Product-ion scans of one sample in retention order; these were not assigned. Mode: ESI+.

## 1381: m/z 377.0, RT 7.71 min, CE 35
TOP, 70-100%:
309.0
HIGH, 30-70%:
308.0

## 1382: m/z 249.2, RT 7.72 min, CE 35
TOP, 70-100%:
173.1
HIGH, 30-70%:
115.0
MID, 10-30%:
117.2,175.1,231.1
LOW, 0-10%:
177.2,203.1

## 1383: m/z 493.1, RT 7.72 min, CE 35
TOP, 70-100%:
359.2,474.9
HIGH, 30-70%:
317.0,358.6,377.0,403.0,426.7
MID, 10-30%:
167.2,271.1,289.1,294.9,330.1,331.0,345.9,361.1,364.1,365.0,372.1,394.9,396.3,414.4,426.0,465.2
LOW, 0-10%:
151.2,189.2,291.4,313.0,346.9,351.1,379.0,444.7

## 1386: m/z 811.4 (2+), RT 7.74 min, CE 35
TOP, 70-100%:
736.7
HIGH, 30-70%:
680.3,737.5
MID, 10-30%:
666.2,681.0,722.9,788.4,793.7,1165.5
LOW, 0-10%:
728.3,1065.4,1066.5,1164.5,1166.5,1221.6,1222.5

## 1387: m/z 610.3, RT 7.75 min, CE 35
TOP, 70-100%:
398.2,449.2
HIGH, 30-70%:
397.2,448.2,578.3
MID, 10-30%:
195.2,366.3,369.3
LOW, 0-10%:
196.2,236.3,237.3,349.3,365.3,368.2,436.2,437.2

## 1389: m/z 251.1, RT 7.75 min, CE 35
TOP, 70-100%:
122.1
MID, 10-30%:
130.2,233.1,234.1

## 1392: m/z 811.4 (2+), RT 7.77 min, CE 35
TOP, 70-100%:
736.7
HIGH, 30-70%:
680.2,737.4
MID, 10-30%:
666.2,681.0,722.8,788.3,793.6,1165.5
LOW, 0-10%:
727.6,728.5,788.9,802.3,1065.5,1066.4,1164.5,1166.4,1221.5,1222.5

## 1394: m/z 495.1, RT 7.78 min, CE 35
TOP, 70-100%:
361.0
MID, 10-30%:
272.9,319.1,332.4,333.1,396.8,402.2,449.0
LOW, 0-10%:
253.1,255.0,288.8,291.3,324.6,336.3,349.0,377.1,389.9,390.9,459.0,478.5

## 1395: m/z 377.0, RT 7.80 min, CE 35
TOP, 70-100%:
309.0
HIGH, 30-70%:
308.0

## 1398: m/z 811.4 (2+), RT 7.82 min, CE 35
TOP, 70-100%:
736.9
HIGH, 30-70%:
680.2
MID, 10-30%:
680.9,722.8,788.4,1165.5
LOW, 0-10%:
666.1,723.5,728.1,737.9,793.6,1066.4,1164.5,1166.5,1222.6

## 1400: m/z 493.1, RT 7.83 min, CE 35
TOP, 70-100%:
317.0
HIGH, 30-70%:
311.3,377.1
MID, 10-30%:
322.3,346.2,359.0,401.3,474.4
LOW, 0-10%:
168.3,178.9,313.2,331.1,376.5,381.4,403.5,432.8,456.3

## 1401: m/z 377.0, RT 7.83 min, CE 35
TOP, 70-100%:
309.0
MID, 10-30%:
308.0
LOW, 0-10%:
359.0

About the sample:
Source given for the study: Spinacia oleracea
Acquired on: LTQ-FT (Thermo Fisher Scientific)
Run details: organism: Spinacia oleracea; tissue: leaf; cultivar: Kurohaminstarland
Dataset: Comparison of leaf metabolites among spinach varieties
